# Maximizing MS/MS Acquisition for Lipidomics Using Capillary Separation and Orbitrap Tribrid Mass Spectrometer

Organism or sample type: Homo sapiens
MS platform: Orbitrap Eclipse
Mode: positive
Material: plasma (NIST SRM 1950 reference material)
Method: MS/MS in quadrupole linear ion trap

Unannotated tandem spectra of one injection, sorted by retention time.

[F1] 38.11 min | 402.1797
"Ion m/z","Relative intensity"
"98.9800","100"
"99.9631","27"
"221.2340","19"
"222.1230","24"
"225.0510","38"
"225.9601","43"
"238.9630","18"
"240.1281","35"
"296.1090","39"
"300.0210","17"

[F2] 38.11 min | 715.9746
"Ion m/z","Relative intensity"
"384.7220","84"
"399.7610","27"
"426.8090","69"
"468.8711","69"
"483.9110","32"
"510.9770","100"
"514.7830","41"
"542.9291","32"
"579.0350","61"
"606.0490","46"

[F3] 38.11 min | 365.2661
"Ion m/z","Relative intensity"
"67.0361","60"
"71.1020","90"
"81.0250","95"
"88.1020","97"
"89.0511","56"
"95.0401","100"
"185.0540","89"
"197.0511","73"
"293.1340","76"
"347.1400","91"

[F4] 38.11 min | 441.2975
"Ion m/z","Relative intensity"
"99.1091","80"
"102.0121","6"
"159.0060","7"
"265.1350","7"
"341.2090","6"
"352.1690","29"
"381.2140","7"
"385.2630","5"
"423.3610","6"
"441.2940","100"

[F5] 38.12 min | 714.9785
"Ion m/z","Relative intensity"
"355.8470","36"
"382.7771","28"
"383.7050","83"
"398.8410","26"
"425.8920","75"
"467.8900","87"
"509.9740","100"
"513.7340","27"
"542.0360","39"
"577.9301","51"

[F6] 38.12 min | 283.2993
"Ion m/z","Relative intensity"
"54.9181","10"
"56.9920","3"
"88.0630","38"
"142.0650","100"

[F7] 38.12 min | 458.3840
"Ion m/z","Relative intensity"
"71.0550","15"
"88.1040","40"
"109.1140","13"
"127.1040","100"
"152.9240","15"
"181.1001","59"
"185.1881","17"
"203.0820","55"
"308.3300","91"
"402.1680","14"

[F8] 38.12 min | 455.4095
"Ion m/z","Relative intensity"
"70.9920","13"
"80.9830","10"
"83.0161","10"
"95.0220","11"
"149.0810","19"
"167.0500","22"
"213.1080","12"
"231.1250","100"
"357.8650","14"
"437.2461","16"

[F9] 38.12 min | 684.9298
"Ion m/z","Relative intensity"
"72.9220","20"
"225.0171","17"
"354.9390","42"
"355.9860","66"
"358.7640","23"
"359.1850","40"
"359.9870","60"
"429.0590","18"
"430.1930","100"
"518.8571","18"

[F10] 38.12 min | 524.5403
"Ion m/z","Relative intensity"
"95.0450","6"
"104.0441","66"
"184.0730","100"
"370.4520","11"
"370.9280","11"
"398.4741","21"
"398.9250","19"
"440.7520","6"
"506.2170","5"
"506.5351","9"

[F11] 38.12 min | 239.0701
"Ion m/z","Relative intensity"
"44.9040","38"
"56.9940","42"
"72.9950","38"
"83.0691","11"
"89.1021","28"
"91.0860","52"
"105.0940","33"
"109.0500","19"
"123.0751","14"
"221.1281","100"

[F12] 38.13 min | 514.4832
"Ion m/z","Relative intensity"
"71.0570","12"
"83.0831","14"
"356.8670","80"
"374.6591","11"
"384.6990","100"
"399.9731","12"
"400.4280","11"
"426.8441","24"
"443.3231","13"
"458.1670","19"

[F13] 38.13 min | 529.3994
"Ion m/z","Relative intensity"
"86.0850","5"
"103.1220","3"
"104.1311","71"
"184.0070","100"
"346.4040","4"
"511.3480","18"

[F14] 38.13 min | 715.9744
"Ion m/z","Relative intensity"
"357.7390","34"
"384.7390","45"
"385.7690","58"
"426.7840","38"
"427.7530","67"
"442.7620","32"
"469.9200","59"
"511.9160","100"
"543.8350","43"
"579.9271","67"

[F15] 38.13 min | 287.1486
"Ion m/z","Relative intensity"
"69.0540","61"
"99.0080","100"
"109.0190","27"
"111.0820","97"
"125.0350","36"
"135.1030","26"
"227.0270","29"
"231.1250","33"
"269.2780","24"
"271.0790","25"

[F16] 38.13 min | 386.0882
"Ion m/z","Relative intensity"
"73.0060","15"
"149.0300","16"
"222.1111","24"
"225.0220","54"
"226.0900","70"
"239.1640","17"
"240.0160","30"
"296.1000","16"
"300.0070","19"
"357.8790","100"

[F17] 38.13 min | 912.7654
"Ion m/z","Relative intensity"
"93.0891","5"
"104.0950","5"
"109.0441","8"
"162.9780","4"
"217.1730","5"
"265.0191","4"
"337.2151","4"
"597.4200","4"
"601.6020","100"
"603.5901","16"

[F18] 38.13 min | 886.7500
"Ion m/z","Relative intensity"
"81.0220","10"
"95.0380","22"
"108.9880","12"
"183.9520","16"
"267.9600","7"
"525.1060","6"
"575.5640","100"
"576.1080","9"
"577.5230","43"
"603.4950","6"

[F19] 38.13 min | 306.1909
"Ion m/z","Relative intensity"
"69.0610","7"
"73.0161","15"
"88.1141","12"
"95.0431","6"
"98.9820","100"
"136.9820","10"
"163.9420","5"
"171.2131","7"
"177.0711","6"
"270.0901","6"

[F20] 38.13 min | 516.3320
"Ion m/z","Relative intensity"
"85.1130","43"
"88.0150","21"
"119.1430","100"
"135.0140","19"
"260.1130","13"
"327.2370","52"
"355.2430","73"
"460.1720","15"
"498.4040","16"
"516.3280","83"

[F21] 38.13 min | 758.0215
"Ion m/z","Relative intensity"
"166.9861","7"
"184.1181","100"
"221.0180","7"
"225.0390","7"
"239.0940","11"
"299.0481","38"
"355.0840","11"
"359.0201","23"
"414.9861","15"
"429.1700","11"

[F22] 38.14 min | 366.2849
"Ion m/z","Relative intensity"
"56.9250","100"
"58.9181","44"
"84.9920","18"
"97.1350","34"
"98.9351","16"
"101.0290","42"
"114.9171","16"
"134.9270","13"
"157.0921","19"
"331.3771","29"

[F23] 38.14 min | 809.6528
"Ion m/z","Relative intensity"
"86.1010","7"
"146.9700","6"
"184.0410","100"
"184.9491","16"
"604.5720","4"
"626.6080","23"
"750.6740","12"

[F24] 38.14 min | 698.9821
"Ion m/z","Relative intensity"
"220.9910","63"
"225.0930","69"
"239.0080","100"
"295.0341","49"
"296.0740","33"
"299.1120","50"
"300.0161","39"
"369.0441","40"
"370.1041","37"
"635.0580","45"

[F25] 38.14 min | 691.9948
"Ion m/z","Relative intensity"
"382.7491","33"
"423.8810","25"
"424.8250","42"
"466.0481","30"
"466.7560","37"
"507.9910","54"
"523.0570","34"
"550.0101","100"
"567.8680","18"
"631.8071","48"

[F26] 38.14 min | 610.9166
"Ion m/z","Relative intensity"
"239.0370","35"
"240.1020","19"
"285.0691","19"
"286.0280","19"
"299.1381","44"
"355.1031","100"
"356.0620","99"
"356.4200","32"
"426.7940","27"
"510.9040","20"

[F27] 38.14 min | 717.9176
"Ion m/z","Relative intensity"
"184.0341","100"
"386.8770","24"
"387.7310","37"
"426.9470","23"
"428.7701","18"
"429.7521","22"
"471.7921","20"
"513.7911","24"
"514.0970","22"
"659.0490","19"

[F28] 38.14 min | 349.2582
"Ion m/z","Relative intensity"
"57.0630","19"
"83.0950","7"
"119.0540","7"
"147.0680","61"
"148.9630","14"
"213.0141","9"
"228.9630","100"
"271.2040","15"
"289.1851","8"
"331.3200","8"

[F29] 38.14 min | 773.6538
"Ion m/z","Relative intensity"
"184.0661","100"
"185.0230","12"
"382.7050","7"
"424.7840","9"
"466.7700","7"
"508.9160","15"
"512.8041","7"
"540.9730","12"
"576.9421","6"
"649.5070","6"

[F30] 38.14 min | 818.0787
"Ion m/z","Relative intensity"
"184.0600","100"
"185.0760","18"
"186.1150","13"
"356.7610","12"
"384.8630","16"
"468.8531","12"
"511.0131","20"
"522.3021","11"
"526.9140","13"
"553.2031","12"

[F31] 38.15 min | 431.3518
"Ion m/z","Relative intensity"
"56.9631","24"
"73.0000","23"
"119.0660","18"
"149.0560","24"
"151.1201","26"
"164.9590","26"
"167.0830","87"
"192.9870","18"
"207.0680","18"
"361.0440","100"

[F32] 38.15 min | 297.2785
"Ion m/z","Relative intensity"
"55.0101","22"
"56.9880","22"
"72.9740","26"
"91.0201","25"
"225.0921","41"
"225.9790","18"
"227.0251","100"
"229.0421","14"
"281.0310","16"
"282.9150","17"

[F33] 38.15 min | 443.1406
"Ion m/z","Relative intensity"
"56.9460","8"
"71.0220","12"
"121.1040","4"
"139.0350","13"
"149.0970","2"
"167.0570","2"
"185.1210","27"
"203.1281","100"
"239.1420","2"
"315.2420","3"

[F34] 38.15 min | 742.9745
"Ion m/z","Relative intensity"
"184.0830","76"
"411.7280","31"
"426.7260","34"
"453.9540","38"
"495.8440","40"
"511.0871","39"
"524.7720","30"
"537.9110","100"
"619.7510","30"
"620.0551","39"

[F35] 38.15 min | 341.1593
"Ion m/z","Relative intensity"
"54.9341","14"
"56.9570","14"
"71.0381","11"
"73.0260","100"
"75.0500","8"
"80.9840","10"
"91.0201","76"
"99.0321","70"
"324.8781","29"
"325.2950","7"

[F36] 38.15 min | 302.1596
"Ion m/z","Relative intensity"
"54.9641","10"
"56.9400","15"
"85.1091","6"
"98.9270","100"
"102.1421","14"
"107.1220","6"
"123.0640","8"
"141.1150","11"
"163.0410","6"
"213.1530","13"

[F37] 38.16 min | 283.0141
"Ion m/z","Relative intensity"
"54.9341","10"
"88.0831","35"
"142.1190","100"

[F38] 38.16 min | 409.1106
"Ion m/z","Relative intensity"
"56.9850","4"
"95.0871","5"
"97.0700","4"
"228.9530","100"
"230.9470","5"
"271.0421","76"
"288.9950","5"
"349.1030","4"
"352.7970","7"
"391.3410","5"

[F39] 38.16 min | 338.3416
"Ion m/z","Relative intensity"
"54.9140","35"
"56.9510","100"
"68.9881","37"
"83.0470","40"
"182.1531","57"
"193.0720","41"
"209.2051","39"
"213.2101","68"
"227.0890","47"
"249.2510","70"

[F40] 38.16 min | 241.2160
"Ion m/z","Relative intensity"
"54.9260","49"
"56.9361","100"
"68.9491","70"
"83.0321","49"
"95.0830","55"
"97.0680","36"
"104.8990","60"
"121.0841","36"
"185.0330","40"
"223.1210","68"

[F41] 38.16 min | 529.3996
"Ion m/z","Relative intensity"
"95.1251","5"
"102.1330","11"
"184.0670","100"
"184.9730","27"
"369.2200","43"
"495.4901","12"
"512.3911","26"
"512.7211","4"
"513.1000","5"
"515.4160","4"

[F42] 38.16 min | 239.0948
"Ion m/z","Relative intensity"
"56.9841","23"
"73.0791","17"
"80.8840","14"
"91.0930","27"
"92.0720","18"
"138.0060","15"
"158.0651","14"
"194.1801","15"
"198.1410","14"
"222.1590","100"

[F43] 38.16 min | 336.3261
"Ion m/z","Relative intensity"
"56.9180","60"
"68.9401","86"
"81.0320","67"
"83.0410","62"
"85.0471","57"
"95.1040","78"
"97.0040","78"
"123.1310","100"
"318.1711","83"
"319.2910","82"

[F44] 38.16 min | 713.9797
"Ion m/z","Relative intensity"
"381.9861","35"
"423.7610","82"
"439.2310","55"
"465.9440","100"
"507.7990","83"
"508.1430","42"
"511.8971","80"
"539.8810","53"
"575.8831","68"
"588.9370","65"

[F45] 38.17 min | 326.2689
"Ion m/z","Relative intensity"
"56.9441","34"
"59.0210","52"
"71.0480","15"
"84.9811","10"
"88.0250","32"
"117.0821","11"
"121.0750","11"
"183.1880","8"
"242.0600","100"
"307.9730","10"

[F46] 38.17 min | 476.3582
"Ion m/z","Relative intensity"
"149.0181","55"
"167.0531","49"
"221.1100","79"
"224.9500","87"
"239.0311","100"
"281.1211","16"
"295.1630","71"
"299.0830","88"
"369.1040","81"
"381.2560","16"

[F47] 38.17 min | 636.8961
"Ion m/z","Relative intensity"
"265.3120","14"
"339.2520","100"
"358.8980","12"
"388.8700","13"
"430.7930","25"
"444.8641","14"
"514.7920","13"
"540.8760","15"
"603.5991","60"
"621.0981","16"

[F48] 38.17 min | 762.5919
"Ion m/z","Relative intensity"
"86.0890","4"
"184.0480","100"
"185.0060","26"
"186.0611","10"

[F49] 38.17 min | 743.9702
"Ion m/z","Relative intensity"
"384.6740","23"
"412.7940","39"
"428.0180","22"
"454.6910","52"
"469.8170","32"
"496.7971","68"
"511.7820","95"
"525.9620","19"
"538.9031","98"
"620.9310","100"

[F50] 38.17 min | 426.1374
"Ion m/z","Relative intensity"
"71.0520","10"
"100.0761","13"
"101.0110","25"
"229.0350","100"
"271.0381","97"
"348.9640","21"
"354.6980","8"
"356.0320","81"
"383.9550","28"
"409.2271","10"

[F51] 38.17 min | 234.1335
"Ion m/z","Relative intensity"
"44.9051","13"
"54.9221","15"
"56.9540","9"
"83.0201","14"
"110.9910","64"
"128.9701","10"
"147.0231","13"
"154.9641","63"
"173.0770","99"
"216.9960","100"

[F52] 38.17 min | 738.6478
"Ion m/z","Relative intensity"
"85.9700","2"
"184.1151","100"
"184.9850","14"
"522.5470","3"
"721.3921","3"

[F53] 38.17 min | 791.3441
"Ion m/z","Relative intensity"
"184.0231","100"
"185.0980","6"
"314.2711","19"
"314.7150","2"
"492.3980","2"
"587.5990","3"
"609.5220","2"
"651.5121","7"
"774.8231","4"
"775.2551","10"

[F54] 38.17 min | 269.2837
"Ion m/z","Relative intensity"
"54.9600","35"
"56.9681","10"
"68.8811","5"
"81.0810","6"
"83.0910","8"
"85.0321","4"
"99.0140","100"
"109.0950","4"
"123.0710","4"
"212.9371","5"

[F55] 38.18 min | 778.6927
"Ion m/z","Relative intensity"
"184.0360","47"
"239.0780","20"
"255.0680","25"
"271.0130","100"
"479.4210","25"
"491.3020","48"
"507.4410","24"
"595.5361","26"
"654.6301","26"
"778.6950","64"

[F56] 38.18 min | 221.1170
"Ion m/z","Relative intensity"
"57.0370","9"
"73.0141","95"
"74.0230","56"
"87.0480","12"
"91.0370","100"
"92.0841","67"
"95.0970","11"
"138.0240","11"
"162.0730","14"
"180.1120","20"

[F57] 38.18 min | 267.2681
"Ion m/z","Relative intensity"
"57.0850","100"
"68.9550","23"
"81.1050","22"
"95.0940","24"
"97.0840","22"
"109.1470","20"
"119.1280","19"
"123.1000","23"
"149.0950","20"
"151.0330","18"

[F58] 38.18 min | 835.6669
"Ion m/z","Relative intensity"
"86.0910","10"
"146.9431","6"
"184.0750","100"
"185.0700","17"
"652.6481","48"
"653.1570","5"
"776.6450","35"
"835.6661","23"

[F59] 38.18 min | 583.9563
"Ion m/z","Relative intensity"
"355.9901","27"
"383.4340","40"
"383.8841","100"
"398.7491","16"
"425.8391","90"
"440.7901","15"
"467.8340","68"
"468.2961","13"
"509.9420","53"
"551.9110","26"

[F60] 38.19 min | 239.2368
"Ion m/z","Relative intensity"
"44.9211","32"
"57.0041","41"
"73.0490","40"
"88.9870","31"
"91.0311","59"
"95.1090","18"
"105.0460","28"
"109.0871","14"
"193.0470","16"
"221.0901","100"
